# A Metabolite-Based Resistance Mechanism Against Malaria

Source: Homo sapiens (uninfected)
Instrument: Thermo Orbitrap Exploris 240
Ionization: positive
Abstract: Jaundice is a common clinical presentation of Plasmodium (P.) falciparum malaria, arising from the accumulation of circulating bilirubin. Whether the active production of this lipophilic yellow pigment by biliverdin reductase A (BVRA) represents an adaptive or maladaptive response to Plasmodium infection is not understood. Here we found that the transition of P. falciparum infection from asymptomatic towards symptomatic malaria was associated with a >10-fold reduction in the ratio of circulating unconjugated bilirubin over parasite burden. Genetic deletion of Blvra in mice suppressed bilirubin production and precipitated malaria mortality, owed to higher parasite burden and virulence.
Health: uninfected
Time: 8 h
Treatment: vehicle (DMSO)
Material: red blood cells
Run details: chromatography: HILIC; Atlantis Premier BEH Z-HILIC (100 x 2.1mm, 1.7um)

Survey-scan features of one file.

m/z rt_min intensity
364.3416 11.27 4.5e4
194.1172 11.28 4.0e5
346.0464 11.30 1.7e5
637.1560 11.30 5.2e4
409.1535 11.30 5.1e4
352.0545 11.31 1.3e5
615.1738 11.31 8.2e4
309.0884 11.31 6.2e4
365.0079 11.31 4.8e4
346.0377 11.31 4.7e4
206.6532 11.33 1.4e5
368.0284 11.33 5.8e4
132.1017 11.35 2.6e5
130.1588 11.36 4.0e5
323.1444 11.44 4.5e4
309.1288 11.45 1.6e5
252.1075 11.47 9.3e4
374.2393 11.47 6.5e4
156.1493 11.48 1.0e5
288.1186 11.48 5.0e4
172.1330 11.52 1.0e5
179.6296 11.52 7.4e4
233.6545 11.55 7.5e4
394.3522 11.55 5.1e4
474.1030 11.56 1.5e5
147.1126 11.56 5.8e4
75.0997 11.59 4.2e5
190.9791 11.62 5.9e4
184.9852 11.64 4.8e5
206.1465 11.64 5.3e4
369.2644 11.64 5.2e4
393.3385 11.64 4.9e4
194.1173 11.65 3.7e5
90.0547 11.65 2.1e5
284.2064 11.65 1.1e5
283.1747 11.65 4.5e4
411.2959 11.67 1.6e5
375.2232 11.67 4.4e4
370.2461 11.69 9.7e4
336.3104 11.69 5.2e4
132.1017 11.70 2.8e5
83.0601 11.70 1.9e5
240.1802 11.70 1.4e5
206.6503 11.70 1.1e5
240.1520 11.70 4.3e4
184.9852 11.72 4.4e5
130.1588 11.72 4.0e5
680.4789 11.72 4.5e4
482.4044 11.73 6.6e4
206.1579 11.73 5.9e4
658.1575 11.73 4.4e4
180.1314 11.75 1.1e5
357.2259 11.75 6.6e4
454.9878 11.75 5.6e4
223.6337 11.75 5.4e4
379.2310 11.75 5.2e4
447.9705 11.75 4.6e4
202.2275 11.75 4.5e4
512.4148 11.75 4.5e4
118.0860 11.76 4.4e5
306.0927 11.76 1.6e5
128.0704 11.76 7.9e4
476.3055 11.76 4.4e4
470.9610 11.76 4.3e4
490.2498 11.78 1.1e5
446.2599 11.78 8.6e4
408.9914 11.78 7.9e4
349.0662 11.78 6.6e4
503.1793 11.78 6.3e4
358.2463 11.79 5.4e5
132.1017 11.79 2.9e5
179.6268 11.79 1.5e5
428.0270 11.79 1.2e5
199.6413 11.79 1.1e5
89.3129 11.79 9.1e4
309.1288 11.79 7.1e4
388.2536 11.79 6.7e4
394.1116 11.79 6.0e4
191.1386 11.79 5.9e4
229.1543 11.79 5.5e4
445.9996 11.79 5.2e4
292.0957 11.81 2.6e5
372.0390 11.81 1.1e5
303.0674 11.81 6.3e4
741.0639 11.81 5.7e4
198.1233 11.81 5.2e4
310.1127 11.81 4.8e4
194.1172 11.82 4.1e5
114.0660 11.82 2.8e5
357.2376 11.82 2.3e5
719.0820 11.82 2.3e5
387.0095 11.82 2.2e5
393.0175 11.82 1.4e5
350.0508 11.82 1.2e5
97.0266 11.82 6.1e4
446.9974 11.82 5.1e4
350.1007 11.82 4.4e4
521.0669 11.82 4.4e4
428.2859 11.84 3.4e5
349.0677 11.84 8.4e4
